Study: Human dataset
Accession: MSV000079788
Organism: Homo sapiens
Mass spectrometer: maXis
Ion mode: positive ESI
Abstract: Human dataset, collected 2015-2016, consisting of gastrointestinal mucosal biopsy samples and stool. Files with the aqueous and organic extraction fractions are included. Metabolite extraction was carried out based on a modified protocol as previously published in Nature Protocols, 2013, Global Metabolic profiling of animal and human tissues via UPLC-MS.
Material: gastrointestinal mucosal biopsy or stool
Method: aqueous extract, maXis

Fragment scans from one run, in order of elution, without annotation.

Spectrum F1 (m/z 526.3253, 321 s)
30-100%: 133.0918, 144.0825, 166.0966, 177.1198. 10-30%: 137.0684, 138.0383, 174.0798, 188.1106, 221.1470, 233.0795.

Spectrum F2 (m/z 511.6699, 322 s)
30-100%: 102.0722, 124.0864, 133.0916, 177.1196. 10-30%: 117.0947, 144.0831, 146.1000, 168.1145, 221.1482, 481.2838.

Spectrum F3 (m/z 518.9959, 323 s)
30-100%: 133.0906, 144.0818, 177.1190. 10-30%: 102.0710, 124.0843, 146.0997, 152.0638, 155.1032, 166.0963, 221.1480.

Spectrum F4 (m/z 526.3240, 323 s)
30-100%: 102.0709, 133.0906, 177.1192. 10-30%: 124.0847, 144.0823, 146.1004, 155.1037, 166.0959, 221.1459. 0-10%: 437.2518.

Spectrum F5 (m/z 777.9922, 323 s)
30-100%: 129.1065, 133.0911, 177.1186, 187.1516, 260.1162. 10-30%: 136.0815, 149.0805, 201.1307, 215.1461, 725.9505.

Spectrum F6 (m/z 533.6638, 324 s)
30-100%: 133.0893, 144.0800, 177.1158. 10-30%: 102.0705, 124.0840, 146.0963, 152.0600, 166.0957, 188.1063, 221.1423.

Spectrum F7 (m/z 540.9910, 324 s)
30-100%: 124.0824, 133.0886, 144.0796, 166.0926, 177.1164. 10-30%: 102.0699, 146.0971, 221.1434, 232.1342, 265.1696.

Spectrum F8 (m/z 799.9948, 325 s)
30-100%: 104.0560, 120.0835, 129.1059, 133.0889, 136.0784, 144.0796, 166.0916, 177.1158. 10-30%: 110.0735, 155.1027.

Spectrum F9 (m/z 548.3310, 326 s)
30-100%: 133.0870, 144.0787, 166.0907, 177.1136, 221.1395. 10-30%: 102.0681, 124.0818, 146.0945, 152.0609, 188.1064.

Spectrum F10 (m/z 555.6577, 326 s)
30-100%: 133.0864, 144.0773, 166.0904, 177.1131. 10-30%: 147.0378, 155.0989, 188.1035, 210.1180, 221.1381, 232.1308.

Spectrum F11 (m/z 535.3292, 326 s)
30-100%: 102.0687, 124.0817, 133.0863, 177.1136. 10-30%: 146.0941, 155.0989. 0-10%: 111.0754, 113.0622, 131.0715, 164.1057.

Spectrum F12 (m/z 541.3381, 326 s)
30-100%: 102.0675, 133.0868, 177.1133. 10-30%: 124.0820, 144.0783, 146.0934, 166.0931, 221.1394. 0-10%: 155.0989, 168.1092.

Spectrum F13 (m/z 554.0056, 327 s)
30-100%: 133.0865, 144.0772, 166.0922, 177.1133. 10-30%: 102.0678, 131.0707, 146.0952, 155.1005, 188.1066, 221.1402.

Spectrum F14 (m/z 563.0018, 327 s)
30-100%: 133.0860, 144.0767, 166.0899, 177.1119. 10-30%: 102.0674, 124.0805, 146.0923, 188.1025, 196.0853, 221.1382.

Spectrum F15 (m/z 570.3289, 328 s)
30-100%: 133.0849, 144.0763, 166.0898, 177.1118, 188.1027. 10-30%: 102.0670, 124.0793, 210.1146, 221.1399, 232.1283.

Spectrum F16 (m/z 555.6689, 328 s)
30-100%: 102.0676, 124.0803, 133.0858, 146.0931, 177.1119. 10-30%: 144.0772, 155.0983, 166.0897, 221.1387, 393.2075.

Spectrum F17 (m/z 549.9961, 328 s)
30-100%: 102.0670, 124.0803, 133.0856, 177.1113. 10-30%: 146.0934, 155.0989, 221.1380. 0-10%: 131.0711, 134.0880, 144.0784.

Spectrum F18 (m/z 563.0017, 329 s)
30-100%: 102.0672, 124.0799, 133.0860, 177.1116. 10-30%: 146.0931, 155.0992, 166.0891. 0-10%: 134.0892, 175.0952, 221.1393.

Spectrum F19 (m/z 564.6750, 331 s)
30-100%: 102.0682, 124.0803, 133.0853, 177.1124. 10-30%: 146.0936, 155.0987, 175.0939. 0-10%: 111.0740, 178.1115, 309.1878.

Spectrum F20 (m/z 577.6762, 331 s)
30-100%: 102.0678, 133.0856, 177.1122. 10-30%: 124.0816, 144.0776, 146.0928, 155.0976, 166.0882. 0-10%: 111.0737, 221.1382.

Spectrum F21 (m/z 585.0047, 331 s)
30-100%: 102.0673, 124.0806, 133.0853, 144.0765, 177.1116. 10-30%: 134.0902, 146.0942, 155.0992, 166.0878, 221.1380.

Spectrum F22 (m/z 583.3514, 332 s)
30-100%: 102.0675, 124.0812, 133.0857, 177.1125. 10-30%: 144.0759, 146.0940, 155.0974, 166.0893, 168.1071, 221.1352.

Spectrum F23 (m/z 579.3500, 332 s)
30-100%: 102.0668, 124.0806, 133.0855, 177.1116. 10-30%: 146.0943, 155.0976. 0-10%: 111.0762, 115.0757, 120.0800, 175.0956.

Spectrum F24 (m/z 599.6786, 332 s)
30-100%: 133.0850, 144.0760, 166.0895, 177.1118, 188.1041, 221.1386. 10-30%: 102.0672, 155.1000, 210.1162, 232.1279.

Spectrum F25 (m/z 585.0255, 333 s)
30-100%: 102.0673, 124.0797, 133.0851, 146.0925, 177.1117. 10-30%: 144.0737, 155.0980, 166.0902, 168.1042, 171.0748.

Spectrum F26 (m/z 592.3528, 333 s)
30-100%: 102.0678, 133.0859, 146.0929, 177.1114. 10-30%: 124.0804, 144.0762, 155.0998, 166.0903, 168.1074, 221.1387.

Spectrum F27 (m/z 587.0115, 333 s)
30-100%: 102.0672, 124.0807, 133.0857, 144.0796, 146.0938, 177.1114. 10-30%: 134.0899, 155.0998, 175.0987, 526.2866.

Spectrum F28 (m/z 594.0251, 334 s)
30-100%: 102.0670, 124.0807, 133.0858, 177.1109. 10-30%: 146.0937, 155.0979, 221.1381. 0-10%: 117.0904, 131.0713, 178.1127.

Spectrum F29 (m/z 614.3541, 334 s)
30-100%: 133.0849, 144.0768, 166.0895, 177.1103, 188.1037. 10-30%: 124.0793, 146.0950, 178.1165, 221.1364, 232.1259.

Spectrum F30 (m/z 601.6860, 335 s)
30-100%: 102.0669, 124.0812, 133.0849, 177.1115. 10-30%: 120.0788, 129.1029, 144.0777, 146.0925, 155.0973, 221.1371.

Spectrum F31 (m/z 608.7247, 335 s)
30-100%: 102.0714, 124.0860, 133.0908, 177.1174. 10-30%: 117.0957, 146.0989, 155.1054, 221.1481. 0-10%: 113.0633, 134.0954.

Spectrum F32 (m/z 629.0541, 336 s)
30-100%: 133.0908, 144.0827, 166.0965, 177.1183, 188.1092, 221.1478. 10-30%: 124.0846, 129.1067, 178.1215, 232.1369.

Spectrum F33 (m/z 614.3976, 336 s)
30-100%: 133.0904, 177.1186. 10-30%: 102.0716, 124.0845, 144.0821, 146.0983, 166.0968, 199.1323, 221.1466, 481.2777.

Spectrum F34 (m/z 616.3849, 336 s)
30-100%: 102.0712, 124.0858, 133.0911, 144.0826, 177.1186. 10-30%: 89.0638, 129.1054, 146.0980, 155.1041, 221.1425.

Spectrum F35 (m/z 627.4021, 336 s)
30-100%: 102.0705, 133.0903, 144.0807, 177.1195, 221.1470, 624.0569. 10-30%: 124.0835, 131.0730, 146.0990, 166.0959.

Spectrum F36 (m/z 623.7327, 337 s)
30-100%: 622.0517. 10-30%: 540.0250. 0-10%: 393.9839, 478.0059, 558.0350.

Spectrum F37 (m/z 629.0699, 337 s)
30-100%: 102.0713, 133.0901, 177.1185. 10-30%: 124.0839, 144.0820, 146.0986, 155.1031, 166.0955, 168.1126, 221.1449.

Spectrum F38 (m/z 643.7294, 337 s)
30-100%: 133.0903, 144.0820, 166.0961, 177.1183. 10-30%: 124.0849, 146.1000, 188.1103, 210.1239, 221.1452, 232.1369.

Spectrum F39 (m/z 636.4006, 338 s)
30-100%: 102.0712, 133.0902, 144.0805, 146.0984, 166.0953, 177.1175, 221.1423. 10-30%: 124.0855, 129.1068, 210.1231.

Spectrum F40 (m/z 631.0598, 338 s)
30-100%: 102.0725, 133.0898, 146.0987, 177.1193. 10-30%: 111.0768, 124.0840, 129.1069, 144.0824, 168.1108, 221.1461.

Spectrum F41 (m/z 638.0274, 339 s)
30-100%: 102.0634, 124.0758, 133.0801, 146.0872, 177.1056. 10-30%: 131.0654, 155.0919, 221.1306, 357.0841, 375.0987.

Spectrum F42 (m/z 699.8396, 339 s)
30-100%: 110.0669, 129.0961, 136.0702, 155.0758, 159.0852, 170.0523, 198.1181, 402.2197. 10-30%: 141.0952, 171.1068.

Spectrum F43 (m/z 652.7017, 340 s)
30-100%: 102.0632, 124.0765, 133.0806, 146.0869, 177.1047. 10-30%: 110.0688, 120.0778, 129.0962, 144.0702, 166.0818.

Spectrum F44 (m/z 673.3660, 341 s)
30-100%: 120.0761, 133.0800, 144.0715, 159.0824, 166.0820, 177.1049, 188.0954. 10-30%: 136.0672, 187.1013, 210.1083.

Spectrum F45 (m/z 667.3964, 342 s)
30-100%: 133.0852, 622.0258. 10-30%: 102.0673, 110.0707, 120.0789, 146.0921, 155.0956, 177.1114, 540.0070, 623.0261.

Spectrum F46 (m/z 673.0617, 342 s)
30-100%: 129.1026, 133.0841, 144.0749, 146.0902, 177.1111. 10-30%: 155.0963, 195.1181, 200.1074, 221.1359, 381.1376.

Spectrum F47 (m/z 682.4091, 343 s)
30-100%: 102.0679, 110.0733, 129.1015, 133.0860, 146.0940, 177.1118, 221.1401. 10-30%: 124.0790, 136.0762, 155.0973.

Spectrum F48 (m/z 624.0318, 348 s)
30-100%: 622.0293. 10-30%: 540.0056. 0-10%: 393.9694, 475.9930, 477.9885, 558.0145.

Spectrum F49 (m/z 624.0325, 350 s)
30-100%: 622.0293. 10-30%: 540.0055. 0-10%: 393.9697, 477.9890, 558.0157.

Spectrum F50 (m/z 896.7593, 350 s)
30-100%: 120.0807, 129.1013, 226.1190, 315.1657, 643.3616. 10-30%: 136.0745, 183.1480, 198.1251, 240.1327, 643.8612.

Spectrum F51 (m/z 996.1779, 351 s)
30-100%: 129.1015, 226.1184, 315.1662, 643.3596, 643.8639. 10-30%: 110.0700, 120.0804, 226.1520, 372.1886, 601.2906.

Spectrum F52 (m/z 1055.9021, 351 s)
30-100%: 120.0795, 129.1011, 212.1039, 214.1161, 216.0969, 297.1862, 325.1859, 347.1934, 438.2704, 784.4576.

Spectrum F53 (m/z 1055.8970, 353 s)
30-100%: 102.0526, 120.0793, 129.1016, 136.0761, 216.0974, 228.1369, 237.1256, 243.1308, 325.1816, 513.2581.

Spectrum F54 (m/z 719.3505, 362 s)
30-100%: 110.0704, 120.0808, 129.1024, 136.0756, 166.0867. 10-30%: 102.0528, 121.0831, 159.0898, 186.0898, 201.1232.

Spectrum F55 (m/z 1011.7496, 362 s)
30-100%: 120.0795, 129.1020, 136.0734, 169.0981, 217.1365, 218.1391, 227.0999, 245.1360, 261.1451. 10-30%: 183.1120.

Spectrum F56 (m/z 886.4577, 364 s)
30-100%: 110.0698, 120.0806, 129.1018, 136.0751, 159.0901, 199.1793, 201.1212, 204.0856, 213.0909, 227.1749.

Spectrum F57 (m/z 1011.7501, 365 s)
30-100%: 120.0781, 129.1034, 130.0638, 136.0767, 138.0534, 199.1088, 204.0821, 213.0837, 227.1037, 245.1294.

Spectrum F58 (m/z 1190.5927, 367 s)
30-100%: 129.1008, 157.1330, 168.0631, 302.1345. 10-30%: 110.0712, 201.1223, 204.0860, 303.1323, 373.1680, 485.2776.

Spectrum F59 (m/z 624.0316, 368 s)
30-100%: 622.0291. 10-30%: 540.0047. 0-10%: 477.9877, 558.0152.

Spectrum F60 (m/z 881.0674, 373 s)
30-100%: 110.0711, 120.0797, 129.1023, 136.0750. 10-30%: 104.0517, 159.0906, 199.1088, 201.1216, 227.1014, 242.1476.
